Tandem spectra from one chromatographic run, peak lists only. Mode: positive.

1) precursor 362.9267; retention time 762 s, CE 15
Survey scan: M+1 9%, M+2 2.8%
128.9506; 55 / 188.1512; 100 / 198.1062; 36 / 236.1779; 40 / 243.1067; 57 / 256.0928; 38 / 257.1480; 40 / 302.1351; 38 / 320.1805; 47 / 347.0932; 51.

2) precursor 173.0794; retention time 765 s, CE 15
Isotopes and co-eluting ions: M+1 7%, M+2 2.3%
103.0954; 41 / 105.0706; 41 / 109.9470; 100 / 116.9555; 56 / 125.0402; 41 / 126.0237; 93 / 129.0744; 63 / 145.0834; 46 / 158.0991; 52 / 159.0903; 67.

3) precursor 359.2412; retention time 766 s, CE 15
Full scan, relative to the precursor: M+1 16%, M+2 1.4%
121.9355; 4 / 165.8984; 6 / 206.2502; 5 / 217.1277; 5 / 259.8993; 4 / 260.9015; 3 / 268.3025; 4 / 307.1346; 4 / 351.1362; 4 / 359.2409; 100.

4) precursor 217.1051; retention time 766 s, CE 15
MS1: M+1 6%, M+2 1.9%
117.0563; 94 / 134.0981; 70 / 159.0933; 91 / 162.0944; 73 / 172.0875; 100 / 176.0970; 70 / 177.0453; 97 / 191.1167; 64 / 203.1452; 64 / 204.1057; 85.

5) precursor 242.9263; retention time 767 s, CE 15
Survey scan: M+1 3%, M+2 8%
122.0590; 41 / 130.0640; 47 / 137.0957; 96 / 146.0961; 50 / 149.0821; 61 / 160.1088; 55 / 172.1098; 100 / 173.1185; 39 / 174.1033; 45 / 202.1341; 65.

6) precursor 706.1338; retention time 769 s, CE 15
297.1119; 25 / 312.7766; 16 / 420.7953; 16 / 535.2144; 16 / 567.0123; 16 / 629.4981; 35 / 673.7331; 30 / 690.0668; 19 / 706.1238; 59 / 706.1403; 100.

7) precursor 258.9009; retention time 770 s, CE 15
144.0900; 100 / 149.0612; 54 / 149.0858; 80 / 159.1050; 66 / 160.0939; 77 / 184.0923; 49 / 186.0934; 94 / 195.2154; 80 / 200.1354; 54 / 245.1543; 49.

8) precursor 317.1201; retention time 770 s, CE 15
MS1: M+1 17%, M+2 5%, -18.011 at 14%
161.0130; 18 / 182.8963; 35 / 215.0491; 43 / 215.1798; 36 / 218.1477; 17 / 242.0932; 22 / 259.1906; 20 / 276.1164; 23 / 300.7774; 20 / 317.1218; 100.

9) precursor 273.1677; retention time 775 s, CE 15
159.0945; 41 / 164.1495; 100 / 165.0717; 43 / 180.0815; 45 / 185.0809; 45 / 199.0295; 55 / 200.1441; 45 / 215.1200; 37 / 238.1603; 47 / 248.2863; 47.

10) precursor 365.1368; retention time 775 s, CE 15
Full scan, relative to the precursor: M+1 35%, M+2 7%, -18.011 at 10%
106.1419; 63 / 222.1253; 43 / 223.0003; 43 / 227.1171; 54 / 299.2730; 77 / 324.0025; 40 / 324.2077; 100 / 324.9947; 40 / 365.1361; 100.

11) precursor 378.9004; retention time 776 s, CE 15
106.9507; 42 / 158.9673; 42 / 171.0614; 85 / 205.0901; 45 / 221.1785; 64 / 240.1244; 82 / 332.1617; 100.

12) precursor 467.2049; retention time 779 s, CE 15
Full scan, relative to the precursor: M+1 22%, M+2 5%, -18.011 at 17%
200.8683; 34 / 214.1186; 29 / 266.8557; 28 / 291.7791; 26 / 311.0945; 56 / 312.0898; 29 / 337.0684; 30 / 355.0785; 44 / 401.1725; 46 / 467.2049; 100.

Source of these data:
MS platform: Waters SYNAPT G2-S
